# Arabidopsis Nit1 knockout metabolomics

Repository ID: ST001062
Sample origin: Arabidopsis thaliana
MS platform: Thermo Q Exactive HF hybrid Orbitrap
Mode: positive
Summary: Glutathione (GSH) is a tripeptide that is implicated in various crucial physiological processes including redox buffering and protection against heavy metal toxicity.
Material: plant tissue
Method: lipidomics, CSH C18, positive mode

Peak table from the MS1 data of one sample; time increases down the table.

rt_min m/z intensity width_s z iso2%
9.27 829.566 7.4e5 7 1 -
9.27 599.483 6.0e5 6 - -
9.27 492.405 5.5e5 4 - -
9.28 766.568 1.9e6 5 - -
9.28 767.736 1.5e6 5 - -
9.28 463.358 6.5e5 2 - -
9.28 192.161 6.3e5 5 - -
9.28 751.631 2.3e6 5 - -
9.30 557.436 4.5e5 5 - -
9.31 191.659 3.7e6 5 - -
9.31 191.665 2.5e6 5 2 -
9.31 191.910 2.2e6 5 - -
9.31 191.915 1.4e6 5 - -
9.31 767.720 1.4e6 4 - -
9.31 151.076 1.3e6 5 - -
9.31 767.571 1.2e6 4 - -
9.31 489.374 6.4e5 3 - -
9.31 752.635 5.1e5 4 - -
9.31 964.837 6.9e5 3 - -
9.31 667.547 6.5e5 2 - -
9.31 353.248 5.2e5 4 - -
9.31 793.662 5.0e5 3 - -
9.32 831.566 4.7e5 4 - -
9.32 409.383 9.5e5 6 1 -
9.32 794.681 4.4e5 6 - -
9.33 706.651 3.6e6 6 1 15
9.33 881.723 1.7e6 4 - -
9.33 873.695 1.2e6 3 1 28
9.33 786.749 9.1e5 3 1 -
9.33 543.494 8.6e5 4 - -
9.33 1008.839 4.5e5 3 - -
9.36 880.719 2.3e6 4 - -
9.36 885.675 6.9e5 4 1 28
9.36 882.726 5.5e5 4 1 -
9.36 863.692 4.6e5 4 - -
9.38 711.606 4.8e5 4 1 -
9.40 209.081 1.4e6 8 - -
9.40 994.860 8.3e5 4 1 33
9.40 414.270 8.2e5 11 - -
9.40 999.816 6.4e5 4 1 -
9.40 317.115 5.1e5 11 1 -
9.45 413.267 3.1e6 11 - -
9.45 644.599 8.2e5 4 1 14
9.46 1190.319 4.4e5 4 - -
9.48 160.076 3.8e6 5 1 -
9.48 323.197 4.8e5 16 1 -
9.49 214.102 1.4e6 21 - -
9.49 324.217 1.1e6 35 - -
9.51 999.816 4.9e5 6 1 -
9.52 1024.870 6.4e5 4 1 31
9.54 687.682 4.3e6 4 1 15
9.54 994.859 4.9e5 5 - -
9.54 387.399 4.7e5 4 1 -
9.55 727.674 3.7e6 4 1 12
9.55 704.708 1.6e6 3 1 14
9.55 743.648 5.2e5 4 1 -
9.56 1068.351 2.6e6 3 1 100
9.56 896.789 1.6e6 3 1 17
9.56 247.167 6.1e5 152 - -
9.56 890.050 5.8e5 6 1 -
9.57 981.807 6.4e5 4 1 -
9.57 679.619 4.5e5 9 1 -
9.58 1016.845 4.1e6 4 1 27
9.58 1021.800 1.9e6 4 1 31
9.58 369.352 5.8e5 4 1 -
9.58 781.670 4.7e5 4 1 -
9.58 780.667 5.8e5 4 - -
9.58 749.623 4.8e5 4 - -
9.59 772.697 1.1e6 4 1 22
9.59 477.446 7.1e5 4 1 -
9.62 133.812 5.7e5 4 - -
9.63 214.106 7.7e5 7 - -
9.64 133.590 9.9e5 5 3 -
9.64 133.701 7.8e5 4 3 -
9.64 795.611 6.8e5 4 1 29
9.64 812.639 8.2e5 4 1 21
9.65 214.070 4.9e5 3 - -
9.66 658.614 5.9e5 3 1 -
9.68 214.071 4.6e5 6 - -
9.69 996.867 5.4e5 6 - -
9.70 875.711 4.1e6 4 1 19
9.70 901.727 3.6e6 5 1 19
9.70 772.698 1.2e6 4 - -
9.70 149.019 5.0e5 3 - -
9.71 994.860 2.2e6 6 1 -
9.71 209.081 1.5e6 6 - -
9.71 130.161 5.3e5 25 - -
9.72 999.816 1.5e6 5 1 33
9.74 163.133 1.9e6 30 - -
9.74 731.654 8.2e5 3 1 9
9.74 726.698 7.4e5 3 1 -
9.74 704.636 7.3e5 3 1 11
9.74 323.197 4.9e5 16 1 -
9.74 1008.876 4.4e5 6 1 17
9.75 302.145 2.0e6 20 - -
9.77 214.099 1.7e6 3 - -
9.79 922.788 4.9e5 6 1 -
9.80 708.667 5.6e5 5 1 -
9.82 214.102 1.4e6 17 - -
9.84 857.752 2.0e6 4 1 30
9.84 817.760 1.6e6 3 1 24
9.84 834.787 9.4e5 3 1 -
9.84 966.828 6.5e5 4 1 31
9.85 682.651 3.2e6 6 1 16
9.85 673.593 9.3e5 4 1 -
9.87 687.607 9.9e5 8 1 18
9.87 160.076 1.5e6 4 1 -
9.87 545.509 1.5e6 4 1 -
9.87 817.685 9.0e5 4 1 20
9.87 814.736 5.6e5 5 - -
9.89 279.153 8.1e5 4 1 -
9.89 812.729 2.9e6 4 1 -
9.89 297.258 9.2e5 4 1 -
9.90 257.227 4.5e5 4 - -
9.92 1144.369 2.8e6 3 1 37
9.92 1142.369 2.1e6 4 1 -
9.92 664.604 8.7e5 4 1 -
9.92 369.352 5.4e5 4 1 -
9.94 203.180 1.1e6 3 - -
9.94 424.794 6.6e5 5 2 -
9.94 191.180 6.4e5 4 1 -
9.94 217.195 4.4e5 4 - -
9.95 725.564 5.0e5 6 1 30
9.99 141.001 4.2e6 10 - -
9.99 214.102 1.3e6 14 - -
9.99 672.630 5.0e5 5 1 -
10.00 477.446 8.3e5 4 1 -
10.01 216.923 7.1e5 10 - -
10.01 545.509 3.2e6 4 1 9
10.01 817.685 7.9e5 4 1 26
10.01 414.270 7.4e5 6 - -
10.02 317.115 5.3e5 7 1 -
10.04 877.727 2.8e6 4 1 20
10.06 839.669 9.5e5 4 1 22
10.06 846.756 9.2e5 4 1 22
10.07 903.742 1.0e6 6 1 24
10.07 710.682 4.9e5 4 1 -
10.08 709.591 4.3e6 5 1 15
10.08 898.787 2.7e6 5 1 25
10.08 774.713 1.4e6 5 1 21
10.08 1010.891 4.4e5 6 1 -
10.10 687.609 9.5e5 4 1 -
10.11 670.651 6.9e5 4 1 -
10.11 271.243 5.2e5 3 1 -
10.12 203.180 1.2e6 3 1 -
10.12 245.227 6.4e5 3 - -
10.12 690.620 6.2e5 3 1 -
10.12 339.305 6.2e5 3 1 -
10.12 219.211 6.0e5 3 1 -
10.12 739.580 4.8e5 4 1 -
10.12 231.211 4.6e5 3 - -
10.12 191.180 4.5e5 3 - -
10.12 1022.892 1.7e6 4 1 30
10.12 1019.784 1.3e6 4 1 36
10.12 299.274 1.2e6 3 1 -
10.12 747.609 6.9e5 4 - -
10.12 217.195 6.4e5 3 - -
10.12 205.195 5.5e5 3 - -
10.12 748.612 5.4e5 4 1 -
10.12 393.291 5.0e5 57 - -
10.12 163.148 4.4e5 3 - -
10.14 924.803 1.5e6 4 1 24
10.14 160.076 1.4e6 4 1 -
10.14 1027.846 9.2e5 5 1 -
10.15 929.758 5.5e5 3 1 33
10.17 141.001 4.3e6 7 - -
10.17 681.634 1.9e6 5 1 11
10.17 216.095 1.1e6 152 - -
10.19 163.133 1.8e6 18 - -
10.19 214.102 1.7e6 9 - -
10.21 754.730 3.6e6 4 1 17
10.21 686.646 2.9e6 4 1 12
10.21 759.685 2.8e6 4 1 15
10.21 131.163 2.3e6 5 - -
10.21 413.267 2.2e6 8 1 -
10.21 302.145 1.6e6 8 1 -
10.21 191.071 9.8e5 8 1 -
10.21 691.601 5.0e5 3 1 -
10.21 999.855 4.4e5 4 1 -
10.21 795.736 6.9e5 4 1 -
10.21 719.692 5.9e5 4 1 -
10.24 749.624 8.7e5 4 1 -
10.24 279.153 8.4e5 3 - -
10.24 425.802 8.0e5 4 1 -
10.24 814.745 6.8e5 4 1 -
10.26 999.811 1.3e6 4 1 25
10.27 994.857 2.4e6 5 1 32
10.30 173.156 1.4e6 4 - -
10.30 713.564 1.3e6 5 1 17
10.30 675.609 9.7e5 6 1 -
10.30 173.160 9.2e5 4 - -
10.30 173.406 7.4e5 4 - -
10.30 161.133 7.0e5 4 - -
10.30 285.258 6.7e5 6 - -
10.30 243.211 5.7e5 5 - -
10.30 173.411 5.1e5 3 - -
10.31 845.716 1.7e6 5 1 24
10.31 710.682 8.4e5 4 1 -
10.31 257.227 6.5e5 5 - -
10.31 299.274 6.4e5 6 - -
10.31 327.305 6.0e5 6 1 -
10.31 1071.986 5.5e5 3 - -
10.31 175.148 5.0e5 5 - -
10.31 147.117 4.6e5 5 - -
10.31 463.430 4.6e5 2 - -
10.32 1005.805 7.5e5 4 1 -
10.33 214.102 1.5e6 8 - -
10.34 297.258 8.2e5 4 1 -
10.34 944.829 5.7e5 4 1 -
10.34 271.242 5.5e5 5 - -
10.35 203.180 1.1e6 5 1 -
10.35 404.779 7.8e5 5 2 -
10.36 191.180 9.7e5 3 - -
10.36 217.195 6.6e5 3 - -
10.36 369.352 6.2e5 3 - -
10.36 666.619 5.9e5 4 1 -
10.36 808.550 1.0e6 3 1 22
10.36 367.336 5.5e5 4 1 -
10.41 848.771 1.3e6 4 1 23
10.41 750.713 1.3e6 6 - -
10.41 853.726 5.9e5 4 1 -
10.41 755.669 7.1e5 4 - -
10.42 214.101 1.4e6 8 - -
10.43 187.058 8.9e5 80 - -
10.43 477.446 1.8e6 5 1 -
10.43 874.787 1.7e6 4 1 -
10.43 836.730 9.5e5 4 1 20
10.43 324.217 8.9e5 18 - -
10.43 879.742 8.4e5 3 1 -
10.43 751.717 7.8e5 5 1 -
10.43 323.197 5.5e5 7 - -
10.43 756.672 4.4e5 4 - -
10.44 413.267 2.4e6 7 1 3
10.44 992.884 4.8e5 3 1 55
10.44 317.115 4.6e5 7 - -
10.45 712.698 4.5e5 4 1 -
10.48 131.163 2.5e6 6 - -
10.50 926.819 2.6e6 5 1 20
10.50 900.803 1.9e6 7 1 20
10.50 931.774 8.6e5 4 1 -
10.50 905.758 7.6e5 6 1 -
10.51 711.607 4.7e6 4 1 12
10.51 689.624 8.8e5 4 1 -
10.51 217.195 5.8e5 3 - -
10.51 271.242 5.7e5 3 - -
10.51 327.305 5.4e5 4 1 -
10.51 413.802 5.1e5 4 2 -
10.51 339.305 4.9e5 4 1 -
10.51 177.164 4.6e5 4 - -
10.51 311.274 4.5e5 3 - -
10.51 532.440 4.5e5 5 - -
10.51 784.549 4.4e5 4 1 -
10.52 685.591 3.4e6 4 1 15
10.52 299.274 9.7e5 3 1 -
10.52 203.180 9.1e5 3 1 -
10.52 279.232 5.9e5 3 - -
10.52 692.636 5.4e5 4 1 -
10.52 205.196 5.2e5 4 - -
10.52 219.211 4.8e5 3 - -
10.53 160.076 4.6e5 4 - -
10.53 694.651 1.7e6 3 1 15
10.53 699.606 8.5e5 4 1 -
10.55 149.017 5.1e5 12 - -
10.59 880.792 3.4e6 3 1 24
10.60 790.745 1.4e6 4 1 19
10.60 216.923 8.0e5 20 - -
10.60 885.748 7.1e5 3 1 22
10.60 795.700 5.7e5 4 1 -
10.60 698.683 5.2e5 4 - -
10.61 131.163 2.4e6 9 - -
10.61 323.197 5.1e5 8 - -
10.61 150.027 3.4e6 7 1 -
10.63 279.174 4.9e5 6 - -
10.64 816.760 2.5e6 2 1 23
10.64 409.383 1.5e6 4 1 -
10.64 392.778 1.2e6 5 2 -
10.64 821.716 8.7e5 2 1 -
10.64 1022.891 3.4e6 5 1 31
10.64 782.761 2.6e6 2 1 14
10.64 1027.847 1.7e6 3 1 26
10.64 787.716 1.6e6 3 1 17
10.64 784.550 1.4e6 5 1 14
10.64 749.624 1.1e6 4 1 19
10.65 141.001 4.3e6 28 - -
10.65 410.779 8.8e5 4 2 -
10.66 425.802 4.9e5 4 2 -
10.66 395.368 5.6e5 11 - -
10.67 847.731 2.9e6 4 1 17
10.70 546.512 3.4e6 8 - -
10.70 299.274 8.1e5 4 - -
10.70 285.258 7.4e5 4 - -
10.70 677.624 5.7e5 3 1 -
10.70 175.149 5.3e5 3 - -
10.70 161.133 5.2e5 4 - -
10.70 147.117 5.0e5 2 - -
10.70 243.211 4.9e5 5 - -
10.71 1074.000 9.5e5 3 1 35
10.71 715.580 8.7e5 5 1 25
10.71 173.659 7.3e5 4 - -
10.71 173.664 4.5e5 4 - -
10.71 214.071 4.4e5 11 - -
10.73 562.536 7.4e5 8 1 -
10.73 547.516 7.1e5 8 - -
10.73 327.305 5.8e5 8 - -
10.74 880.792 3.5e6 4 1 22
10.74 778.745 1.0e6 4 1 11
10.74 795.700 9.0e5 3 1 -
10.74 885.747 5.2e5 4 - -
10.76 141.001 4.7e6 22 - -
10.77 992.844 4.0e6 10 1 34
10.77 997.800 2.1e6 6 1 26
10.77 747.609 1.1e6 7 1 -
10.77 886.749 4.6e5 3 - -
10.78 856.792 1.2e6 4 1 19
10.79 130.161 4.6e5 8 - -
10.81 902.818 1.7e6 4 1 18
10.81 409.383 1.2e6 4 1 -
10.81 749.697 8.7e5 4 1 17
10.81 876.803 7.0e5 5 1 -
10.81 411.400 4.6e5 4 1 -
10.81 713.622 4.5e5 4 1 -
10.81 928.834 9.4e5 6 1 22
10.81 907.774 6.7e5 4 1 22
10.81 933.790 4.9e5 3 1 14
10.83 830.776 1.4e6 5 1 22
10.83 226.952 8.7e5 55 - -
10.86 848.581 7.4e5 5 1 29
10.86 954.850 5.2e5 4 1 28
10.87 413.267 3.7e6 11 1 4
10.87 424.794 2.2e6 5 2 -
10.87 477.446 5.3e5 4 1 -
10.89 163.133 1.9e6 42 - -
10.89 214.034 4.4e5 15 - -
10.89 411.786 1.3e6 5 2 -
10.91 317.115 5.6e5 11 - -
10.91 279.178 4.6e5 61 - -
10.92 214.102 1.5e6 16 - -
10.93 978.865 3.2e6 4 1 -
10.93 983.820 1.2e6 3 1 -
10.93 701.622 5.9e5 4 1 -
10.94 132.138 6.1e5 102 - -
10.94 214.080 1.8e6 53 - -
10.96 913.779 2.9e6 4 1 20
10.96 613.572 1.9e6 3 1 10
10.96 868.828 1.4e6 3 - -
10.96 980.870 1.3e6 4 1 -
10.96 806.534 1.2e6 4 1 29
10.96 279.153 1.1e6 5 - -
10.96 939.912 9.7e5 3 1 29
10.96 423.399 8.6e5 3 1 -
10.96 890.763 6.1e5 4 1 29
10.97 830.777 9.3e5 4 1 30
10.99 403.771 8.1e5 5 - -
10.99 214.074 7.1e5 11 - -
11.01 219.048 8.4e5 142 - -
11.02 870.805 4.6e5 5 1 -
11.03 547.516 1.1e6 4 - -
11.03 844.792 8.6e5 4 1 35
11.03 463.430 7.3e5 4 - -
11.03 395.368 6.5e5 4 - -
11.03 132.138 5.4e5 13 - -
11.03 825.739 1.1e6 4 1 -
11.03 562.536 9.9e5 3 1 -
11.04 325.290 5.0e5 3 - -
11.05 815.747 6.3e5 4 1 24
11.06 810.792 9.5e5 3 1 18
11.06 839.704 6.4e5 4 1 -
11.06 327.305 6.2e5 4 1 -
11.06 726.714 5.8e5 3 1 -
11.07 780.761 7.4e5 4 - -
11.08 150.027 3.5e6 4 - -
11.09 214.106 6.4e5 46 - -
11.10 781.764 4.5e5 5 - -
11.11 425.802 2.5e6 5 2 -
11.11 913.779 1.4e6 3 1 25
11.11 850.597 9.5e5 5 1 -
11.11 613.572 6.1e5 4 1 -
11.12 279.141 6.1e5 139 - -
11.12 130.162 4.6e5 6 - -
11.14 397.383 2.5e6 3 1 3
11.14 1025.831 2.0e6 6 1 29
11.14 562.536 1.1e6 4 1 -
11.14 409.384 4.7e5 3 1 -
11.15 953.810 3.1e6 4 1 22
11.15 209.081 2.0e6 7 - -
11.15 747.609 1.7e6 5 1 20
11.15 681.635 1.5e6 4 1 13
11.15 191.071 1.5e6 7 - -
11.15 930.850 8.0e5 6 1 28
11.15 327.305 6.3e5 4 1 -
11.15 167.034 6.3e5 31 - -
11.16 904.834 5.1e5 5 - -
11.19 279.145 5.3e5 12 - -
11.20 808.550 1.7e6 5 1 20
11.20 404.779 1.5e6 5 2 -
11.20 1000.849 1.2e6 3 1 25
11.20 956.866 7.5e5 4 1 32
11.23 858.808 2.4e6 4 1 18
11.23 884.823 8.2e5 4 1 30
11.23 863.763 7.0e5 3 1 25
